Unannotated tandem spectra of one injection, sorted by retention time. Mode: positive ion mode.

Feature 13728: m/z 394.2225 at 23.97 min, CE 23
Mz <- c(202.0780, 116.8160, 103.3656, 79.5030, 57.5628, 205.6589, 148.7519, 58.2451, 159.2554, 60.4314)
intensity <- c(999, 187, 185, 184, 184, 181, 179, 174, 174, 171)

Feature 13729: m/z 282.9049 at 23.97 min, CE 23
Mz <- c(202.0772, 126.8930, 78.9520, 59.0197, 280.2716, 72.0340, 102.8775)
intensity <- c(999, 165, 159, 152, 149, 141, 138)

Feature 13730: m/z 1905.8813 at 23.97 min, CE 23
Mz <- c(202.0781, 1715.9674, 648.2598, 205.5794, 359.1147, 650.6331, 161.3565, 254.2263)
intensity <- c(999, 326, 250, 246, 231, 230, 228, 223)

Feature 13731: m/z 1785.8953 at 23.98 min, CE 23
Mz <- c(202.0778, 789.1769, 466.3824, 1056.7124, 208.8181, 289.5943, 992.9279, 1043.0212)
intensity <- c(999, 352, 313, 282, 277, 276, 273, 272)

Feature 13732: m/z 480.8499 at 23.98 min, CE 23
Mz <- c(202.0775, 425.8700, 122.1068, 133.1523, 166.1842, 418.2155, 146.1763)
intensity <- c(999, 208, 203, 201, 200, 193, 158)

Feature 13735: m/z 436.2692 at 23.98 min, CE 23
Mz <- c(202.0776, 330.1659, 100.9025, 216.0749, 338.2879, 271.7206)
intensity <- c(999, 252, 238, 237, 237, 216)

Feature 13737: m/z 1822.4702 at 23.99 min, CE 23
Mz <- c(202.0781, 680.7013, 730.4152, 306.6075, 461.1109, 150.9925, 285.3255)
intensity <- c(999, 272, 266, 248, 235, 231, 223)

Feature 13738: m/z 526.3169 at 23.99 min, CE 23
Mz <- c(202.0780, 476.8195, 103.9083, 183.1060, 299.1100, 177.9285, 84.9511, 81.0834)
intensity <- c(999, 213, 207, 205, 194, 189, 177, 172)

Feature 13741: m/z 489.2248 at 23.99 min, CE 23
Mz <- c(489.2256, 202.0778, 203.0828, 163.1240)
intensity <- c(999, 411, 68, 66)

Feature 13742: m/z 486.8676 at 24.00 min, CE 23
Mz <- c(202.0778, 55.0144, 197.9500, 185.9047, 150.1847, 182.8678, 125.9127, 294.7242, 470.7712)
intensity <- c(999, 173, 168, 165, 161, 158, 157, 150, 149)

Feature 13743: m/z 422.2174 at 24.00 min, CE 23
Mz <- c(202.0779, 162.1144, 340.2410, 79.9400, 135.9684, 167.7912)
intensity <- c(999, 265, 261, 209, 193, 192)

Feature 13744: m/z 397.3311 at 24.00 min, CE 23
Mz <- c(202.0776, 397.3323, 183.9248, 85.9230)
intensity <- c(999, 706, 223, 212)

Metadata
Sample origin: Homo sapiens
Mass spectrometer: Thermo Orbitrap Exploris 240
Time: 24 hours post infection
Treatment: HCMV infection (TB40/E-GFP)
Material: cultured fibroblast cells
Strain: HFF-hTERT fibroblasts
Sample: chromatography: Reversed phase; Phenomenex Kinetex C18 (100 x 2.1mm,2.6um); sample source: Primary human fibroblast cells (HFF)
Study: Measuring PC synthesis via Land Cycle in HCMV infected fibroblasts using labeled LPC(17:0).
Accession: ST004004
